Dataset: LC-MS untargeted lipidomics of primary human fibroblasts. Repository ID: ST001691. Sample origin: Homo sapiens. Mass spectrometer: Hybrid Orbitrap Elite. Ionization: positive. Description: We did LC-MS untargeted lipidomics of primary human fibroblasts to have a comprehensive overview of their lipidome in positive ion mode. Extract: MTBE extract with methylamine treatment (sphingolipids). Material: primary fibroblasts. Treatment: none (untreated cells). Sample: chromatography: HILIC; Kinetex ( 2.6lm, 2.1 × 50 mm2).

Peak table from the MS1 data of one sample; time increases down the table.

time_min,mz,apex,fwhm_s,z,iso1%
5.34,255.196,4.5e3,12,-,-
5.34,282.228,4.1e3,12,-,-
5.34,276.269,3.4e3,8,-,-
5.35,251.000,1.1e4,45,-,-
5.35,206.243,1.1e4,7,-,-
5.35,389.269,7.0e3,12,-,-
5.35,202.180,6.3e3,16,-,-
5.35,414.321,5.0e3,17,-,-
5.35,452.394,4.9e3,14,-,-
5.35,344.035,4.6e3,11,-,-
5.35,283.190,4.5e3,5,-,-
5.37,611.184,5.7e3,7,-,-
5.37,308.280,5.3e3,8,-,-
5.37,308.243,3.9e3,7,-,-
5.37,262.921,3.9e3,8,-,-
5.37,241.144,3.3e3,9,-,-
5.38,399.347,2.2e4,28,-,-
5.38,759.221,9.2e3,16,-,-
5.38,221.074,8.0e3,6,-,-
5.38,268.139,6.1e3,13,-,-
5.38,215.080,5.7e3,34,-,-
5.38,482.405,5.3e3,6,-,-
5.38,486.342,5.1e3,16,-,-
5.38,407.206,4.7e3,10,-,-
5.38,344.279,4.3e3,5,-,-
5.38,241.216,4.0e3,7,-,-
5.40,217.107,1.4e4,22,-,-
5.40,385.061,9.0e3,9,-,-
5.40,297.242,8.1e3,18,-,-
5.40,252.997,6.7e3,28,-,-
5.40,290.916,5.9e3,7,-,-
5.40,212.939,4.9e3,6,-,-
5.40,400.097,4.7e3,6,-,-
5.40,330.264,3.8e3,8,-,-
5.41,387.058,6.4e3,24,-,-
5.41,289.085,5.9e3,8,-,-
5.41,300.202,5.4e3,26,-,-
5.41,389.346,4.4e3,10,-,-
5.41,339.253,3.2e3,10,-,-
5.42,906.259,8.4e3,22,-,-
5.42,359.204,7.7e3,13,-,-
5.42,512.394,4.8e3,16,-,-
5.42,286.249,4.2e3,10,-,-
5.42,283.175,4.1e3,9,-,-
5.44,206.242,1.3e4,20,-,-
5.44,306.300,1.1e4,12,-,-
5.44,337.212,8.5e3,21,-,-
5.44,313.237,6.3e3,16,-,-
5.44,202.144,5.3e3,7,-,-
5.44,301.141,4.9e3,14,-,-
5.44,250.954,4.5e3,6,-,-
5.44,465.376,4.3e3,3,-,-
5.44,253.180,4.3e3,5,-,-
5.45,366.264,8.3e3,16,-,-
5.45,402.094,5.5e3,9,-,-
5.45,253.216,3.7e3,13,-,-
5.46,269.211,6.5e3,31,-,-
5.46,384.296,6.1e3,28,-,-
5.46,234.134,5.3e3,28,-,-
5.48,283.098,1.6e4,4,-,-
5.48,386.326,7.1e3,4,-,-
5.48,512.415,6.5e3,25,-,-
5.48,393.291,6.3e3,20,-,-
5.48,398.363,5.8e3,12,-,-
5.48,363.172,5.6e3,16,-,-
5.48,388.306,5.1e3,10,-,-
5.48,298.274,4.9e3,14,-,-
5.48,578.338,4.6e3,5,-,-
5.48,222.149,3.9e3,7,-,-
5.48,570.457,3.7e3,14,-,-
5.49,401.066,1.4e4,8,-,-
5.49,416.232,1.1e4,3,-,-
5.49,363.293,1.1e4,26,-,-
5.49,239.149,1.1e4,23,-,-
5.49,233.065,9.2e3,12,-,-
5.49,295.227,7.1e3,7,-,-
5.49,252.189,6.3e3,28,-,-
5.49,212.118,5.5e3,10,-,-
5.49,315.178,5.2e3,14,-,-
5.49,244.206,4.1e3,8,-,-
5.49,213.160,2.2e3,7,-,-
5.51,635.390,6.9e3,4,-,-
5.51,444.332,6.4e3,7,-,-
5.51,408.368,4.9e3,25,-,-
5.51,384.347,4.7e3,12,-,-
5.51,347.896,4.6e3,6,-,-
5.51,252.217,4.6e3,7,-,-
5.51,416.301,3.6e3,7,-,-
5.52,352.248,1.6e4,14,-,-
5.52,489.314,9.9e3,8,-,-
5.52,299.889,7.7e3,23,-,-
5.52,277.201,6.5e3,29,-,-
5.52,472.363,5.7e3,7,-,-
5.52,301.060,5.5e3,9,-,-
5.52,528.389,4.7e3,8,-,-
5.52,312.238,4.6e3,10,-,-
5.53,450.341,5.3e3,12,-,-
5.53,332.999,4.4e3,9,-,-
5.53,443.348,3.9e3,6,-,-
5.55,681.483,9.7e3,7,-,-
5.55,310.231,6.1e3,18,-,-
5.55,484.363,5.9e3,4,-,-
5.55,235.000,4.7e3,16,-,-
5.55,239.164,4.2e3,8,-,-
5.56,326.254,1.3e4,35,-,-
5.56,267.196,5.3e3,9,-,-
5.56,288.955,5.2e3,14,-,-
5.56,372.311,5.2e3,16,-,-
5.56,465.376,5.1e3,4,-,-
5.57,789.684,7.9e3,5,-,-
5.59,327.253,7.1e3,2,-,-
5.59,530.368,5.4e3,8,-,-
5.59,723.513,5.4e3,15,-,-
5.59,222.113,4.8e3,9,-,-
5.59,396.332,4.8e3,7,-,-
5.59,908.256,3.8e3,7,-,-
5.59,314.232,3.4e3,9,-,-
5.60,328.892,1.4e4,55,-,-
5.60,476.306,5.6e3,16,-,-
5.60,463.316,4.8e3,7,-,-
5.60,344.035,4.8e3,8,-,-
5.60,206.847,3.4e3,7,-,-
5.60,282.191,2.4e3,7,-,-
5.61,841.715,7.3e3,6,-,-
5.61,385.306,6.2e3,5,-,-
5.61,250.954,6.2e3,8,-,-
5.61,314.269,6.0e3,11,-,-
5.61,400.350,5.9e3,12,-,-
5.61,441.332,5.8e3,21,-,-
5.61,437.345,5.1e3,9,-,-
5.61,244.191,4.3e3,12,-,-
5.61,236.165,3.8e3,14,-,-
5.63,324.238,8.6e3,8,-,-
5.63,839.700,5.5e3,3,-,-
5.63,686.200,5.3e3,16,-,-
5.63,400.305,4.4e3,7,-,-
5.63,256.176,3.7e3,7,-,-
5.63,440.358,3.5e3,6,-,-
5.64,300.897,8.7e3,46,-,-
5.64,435.197,8.5e3,3,-,-
5.64,344.228,7.3e3,26,-,-
5.64,244.206,4.9e3,8,-,-
5.64,346.032,4.4e3,11,-,-
5.64,271.227,3.9e3,14,-,-
5.64,413.362,3.8e3,12,-,-
5.64,221.138,2.5e3,7,-,-
5.66,827.700,1.0e4,6,-,-
5.66,450.357,8.8e3,21,-,-
5.66,378.358,7.2e3,12,-,-
5.66,267.196,5.7e3,4,-,-
5.66,209.138,5.5e3,32,-,-
5.66,282.279,5.0e3,26,-,-
5.66,1146.330,4.7e3,13,-,-
5.67,220.206,7.6e3,19,-,-
5.67,268.139,5.5e3,12,-,-
5.67,228.269,5.0e3,26,-,-
5.68,801.684,2.2e4,5,1,54
5.68,760.219,6.4e3,6,-,-
5.68,442.352,5.6e3,18,-,-
5.68,482.405,5.2e3,23,-,-
5.68,224.186,4.4e3,6,-,-
5.68,227.128,3.9e3,4,-,-
5.70,283.175,6.5e3,5,-,-
5.70,363.172,6.2e3,4,-,-
5.70,255.196,6.0e3,10,-,-
5.70,300.217,6.0e3,5,-,-
5.70,450.321,5.7e3,14,-,-
5.70,212.939,5.5e3,8,-,-
5.70,611.580,4.3e3,9,-,-
5.70,836.670,4.3e3,5,-,-
5.71,809.653,8.0e3,6,-,-
5.71,833.240,7.6e3,16,-,-
5.71,639.611,6.1e3,26,-,-
5.71,330.264,5.1e3,7,-,-
5.71,331.169,4.4e3,40,-,-
5.71,298.310,4.2e3,6,-,-
5.72,269.205,1.9e4,7,-,-
5.72,311.129,1.7e4,4,-,-
5.72,373.220,1.7e4,8,-,-
5.72,416.232,1.6e4,5,-,-
5.72,408.245,1.5e4,19,-,-
5.72,317.193,1.5e4,4,-,-
5.72,389.251,1.2e4,12,-,-
5.72,354.285,8.4e3,8,-,-
5.72,218.071,8.2e3,14,-,-
5.72,380.337,6.9e3,37,-,-
5.72,309.063,6.9e3,6,-,-
5.72,657.404,6.1e3,6,-,-
5.72,511.327,5.2e3,7,-,-
5.72,241.180,4.0e3,5,-,-
5.72,301.060,3.6e3,7,-,-
5.72,512.394,3.4e3,5,-,-
5.74,297.242,7.4e3,7,-,-
5.74,528.389,6.5e3,5,-,-
5.74,284.207,6.4e3,12,-,-
5.74,492.404,6.3e3,7,-,-
5.74,386.327,6.1e3,7,-,-
5.74,277.144,4.1e3,7,-,-
5.74,470.347,3.6e3,9,-,-
5.74,428.373,2.9e3,12,-,-
